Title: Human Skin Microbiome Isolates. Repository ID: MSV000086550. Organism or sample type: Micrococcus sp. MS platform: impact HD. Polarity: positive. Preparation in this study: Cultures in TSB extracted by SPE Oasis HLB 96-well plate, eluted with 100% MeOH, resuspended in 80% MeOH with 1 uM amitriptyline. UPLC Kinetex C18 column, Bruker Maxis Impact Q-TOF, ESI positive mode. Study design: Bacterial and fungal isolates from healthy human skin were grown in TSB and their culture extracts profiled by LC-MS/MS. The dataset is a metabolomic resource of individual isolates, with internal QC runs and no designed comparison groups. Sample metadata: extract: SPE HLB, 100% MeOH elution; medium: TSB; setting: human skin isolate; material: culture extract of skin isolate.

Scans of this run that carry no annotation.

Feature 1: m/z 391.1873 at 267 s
strong (>30%): 391.1857 375.1860 374.1828 359.1584 211.0596
medium (5-30%): 376.1841 360.1603 335.1209 318.1166 227.0558 212.0629 154.9927
weak (<5%): 389.2115 336.1304 319.1237 195.0632 126.9944

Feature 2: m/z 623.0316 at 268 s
strong (>30%): 623.0310 558.0145 540.0039 477.9849
medium (5-30%): 541.0060 475.9900 457.9785 455.9821 415.9659 413.9703 393.9634 353.9467 351.9503 333.9380 331.9431 289.9300 287.9346
weak (<5%): 373.9552 329.9482 291.9250 290.9139 269.9232

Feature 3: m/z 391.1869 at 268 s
strong (>30%): 391.1880 374.1809 359.1588
medium (5-30%): 389.2092 376.1799 375.1874 360.1602 336.1245 335.1216 318.1154 227.0559 212.0665 211.0611 195.0312 154.9925 148.9890 130.9758
weak (<5%): 303.1063 210.0500 197.1105 195.0634 120.0519 110.0416

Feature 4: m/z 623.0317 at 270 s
strong (>30%): 623.0311 558.0154 540.0030 477.9849
medium (5-30%): 541.0065 475.9893 457.9776 455.9819 415.9654 413.9699 393.9625 373.9561 353.9449 351.9505 331.9432 290.9146 289.9295 287.9346 269.9229
weak (<5%): 395.9576 333.9396 329.9473 291.9273 125.9641

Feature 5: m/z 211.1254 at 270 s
strong (>30%): 211.1248 183.1266 154.0492 138.1019 98.0291 70.0296
medium (5-30%): 209.1057 194.0973 166.0999 163.0992 155.1305 155.0517 153.0404 148.9882 132.9833 130.9750 127.0601 114.0628 111.9994 108.0511 98.9473 96.0506 92.9871 86.0637 68.0141
weak (<5%): 71.0333

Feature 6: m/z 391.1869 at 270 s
strong (>30%): 375.1842 374.1825 359.1605 335.1187 211.0590
medium (5-30%): 389.2108 376.1843 361.1566 360.1607 337.1279 336.1266 318.1145 303.0953 245.0566 231.1064 227.0571 213.0573 212.0653 197.1116 195.0655 176.9836 161.0688 155.0560 154.9902 148.9868 133.0769 130.9762 122.0444 120.0526 115.0583 110.0416 102.0246

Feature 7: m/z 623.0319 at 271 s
strong (>30%): 623.0314 558.0151 540.0037 477.9846
medium (5-30%): 541.0082 475.9887 457.9787 455.9821 415.9657 413.9707 393.9633 351.9505 331.9432 289.9297 269.9247
weak (<5%): 395.9605 353.9459 333.9397 329.9476 311.9353 291.9255 290.9155 287.9337

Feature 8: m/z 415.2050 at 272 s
strong (>30%): 119.0574
medium (5-30%): 135.0541 120.0607 107.0557 91.0219

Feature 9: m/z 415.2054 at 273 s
strong (>30%): 119.0576
medium (5-30%): 135.0542 120.0602 107.0558 91.0226
weak (<5%): 133.0394

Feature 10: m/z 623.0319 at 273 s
strong (>30%): 623.0314 558.0157 540.0035 477.9850
medium (5-30%): 541.0062 475.9895 457.9798 455.9818 415.9661 413.9701 393.9626 353.9469 351.9510 331.9433 289.9302
weak (<5%): 478.9828 329.9481 311.9365 287.9348

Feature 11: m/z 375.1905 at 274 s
strong (>30%): 375.1903 358.1869 343.1627
medium (5-30%): 360.1873 359.1904 344.1661 319.1249 302.1212 211.0602 179.0310
weak (<5%): 195.0636 154.9923

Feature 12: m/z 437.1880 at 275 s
strong (>30%): 437.1871 397.1729
medium (5-30%): 415.1839 398.1765 375.1903 358.1876
weak (<5%): 421.1805 416.1898 412.1749 303.1082

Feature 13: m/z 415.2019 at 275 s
strong (>30%): 119.0574
medium (5-30%): 135.0543 120.0602 107.0564
weak (<5%): 91.0226

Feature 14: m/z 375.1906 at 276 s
strong (>30%): 375.1901 358.1866 343.1628
medium (5-30%): 360.1873 359.1900 344.1661 319.1248 302.1209 211.0598 195.0636 179.0309 154.9921
weak (<5%): 345.1626 212.0645

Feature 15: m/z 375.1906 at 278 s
strong (>30%): 375.1902 358.1868 343.1626
medium (5-30%): 360.1873 359.1905 344.1662 319.1248 302.1211 211.0600 195.0633 179.0310 154.9923
weak (<5%): 345.1628 287.0963

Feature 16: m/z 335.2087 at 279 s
strong (>30%): 335.2080
medium (5-30%): 221.0935 203.0901 130.9765 121.0704

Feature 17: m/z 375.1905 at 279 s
strong (>30%): 375.1897 359.1915 358.1862 343.1623
medium (5-30%): 360.1887 344.1656 319.1251 302.1210 211.0596 195.0622 179.0301 154.9917 148.9879 130.9744
weak (<5%): 223.0316

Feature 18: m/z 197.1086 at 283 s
strong (>30%): 197.1089 154.0499 124.0840 119.0206 105.0036 98.0286 91.0216 70.0300
medium (5-30%): 195.0939 170.1118 169.1109 155.0547 153.0417 141.1126 137.0443 126.0515 125.0900 125.0421 112.9611 111.9976 109.0348 106.0087 100.0450 98.9448 95.0171 78.0088 77.0039 72.0450

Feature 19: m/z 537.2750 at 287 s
strong (>30%): 479.1959 461.1843
medium (5-30%): 480.1943 463.1824 462.1873 443.1741 423.1664 405.1541 263.1243 129.0754

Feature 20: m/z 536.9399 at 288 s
strong (>30%): 479.1927 461.1834 263.1243
medium (5-30%): 533.3765 511.2565 480.1966 463.1895 462.1874 443.1724 389.1767 326.1571 264.1246 227.1425 226.1375 217.1134 209.0766 169.1097 166.0623 136.0503 129.0758 120.0530 116.0415 84.0472 70.0291
weak (<5%): 535.3741 444.1732 423.1631 401.2180 371.1602 265.1232 240.1173 189.0670 127.0217

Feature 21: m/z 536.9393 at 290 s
strong (>30%): 461.1819 443.1707
medium (5-30%): 535.3368 534.3867 480.1974 479.1942 463.1833 462.1862 444.1738 405.1577 389.1754 371.1696 355.2000 264.1237 263.1248 226.1344 217.1186 169.1125 136.0495 129.0756 120.0510 84.0471 70.0291
weak (<5%): 465.1740 400.2186 389.2114 240.1197 230.0522 197.1026 195.0880 181.1108 148.9874

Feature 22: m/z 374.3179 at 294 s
strong (>30%): 255.2164
medium (5-30%): 318.2230 256.2206 223.0343 148.9875 130.9748

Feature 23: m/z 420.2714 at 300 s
strong (>30%): 312.2407 179.0153
medium (5-30%): 344.2144 313.2461 299.2469 266.2327 242.2314 196.0432 181.0110 180.0182 178.0307 160.0189 148.9875 133.0044 130.9751 121.9992 119.9827 106.9867 88.9730
weak (<5%): 161.0045 132.0202

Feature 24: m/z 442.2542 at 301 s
strong (>30%): 442.2527 218.0269
medium (5-30%): 389.2089 372.2094 371.2010 353.1854 342.2210 254.1301 229.1348 219.0300 211.1254 200.9993 189.0641 183.1288 179.0149 173.0023 148.9845 148.9477 136.0479 129.0778 120.0533 110.0423 86.0642
weak (<5%): 241.1070 174.0055

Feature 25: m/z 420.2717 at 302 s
strong (>30%): 179.0156
medium (5-30%): 344.2151 313.2470 312.2420 299.2461 266.2347 242.2310 196.0437 180.0183 160.0196 148.9868 133.0063 130.9737 121.9991 119.9830 114.0085 106.9859 95.0542 88.9727
weak (<5%): 181.0107 167.0006 132.0228

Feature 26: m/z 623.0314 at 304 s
strong (>30%): 623.0314 558.0150 540.0035 477.9849
medium (5-30%): 541.0062 475.9889 457.9781 455.9825 415.9664 413.9695 395.9590 393.9630 351.9510 333.9385 331.9435 289.9301
weak (<5%): 478.9811 373.9561 353.9451 290.9146 287.9335 269.9219 125.9643

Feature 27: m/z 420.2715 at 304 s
strong (>30%): 179.0157
medium (5-30%): 344.2146 313.2450 312.2416 299.2445 266.2355 242.2314 196.0447 180.0211 178.0321 160.0191 148.9870 133.0048 130.9745 121.9988 119.9836 106.9859 95.0537 88.9722
weak (<5%): 181.0124 166.9990 132.0199 109.0700

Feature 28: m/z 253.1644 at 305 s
strong (>30%): 253.1634
medium (5-30%): 225.1704 197.1011 195.0930 148.9876 130.9752
weak (<5%): 190.9994 139.0140 133.0385 126.0078 120.0516 95.0545

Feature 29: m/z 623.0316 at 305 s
strong (>30%): 623.0312 558.0147 540.0038 477.9850
medium (5-30%): 541.0068 475.9893 457.9781 455.9819 415.9659 413.9704 393.9631 373.9561 353.9459 351.9510 331.9426 290.9142 289.9303 287.9345 269.9225 125.9640
weak (<5%): 478.9799 395.9594 333.9378 329.9493 311.9347 291.9250

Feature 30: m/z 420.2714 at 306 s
strong (>30%): 179.0156 148.9867 130.9756
medium (5-30%): 345.2213 344.2179 331.9469 313.2466 312.2404 299.2423 266.2320 242.2309 196.0440 181.0145 180.0178 167.0002 160.0178 133.0059 132.0224 123.0887 121.9987 119.9836 112.9634 106.9865 100.9621 88.9732
weak (<5%): 415.9577 360.2396 300.2492 160.9994
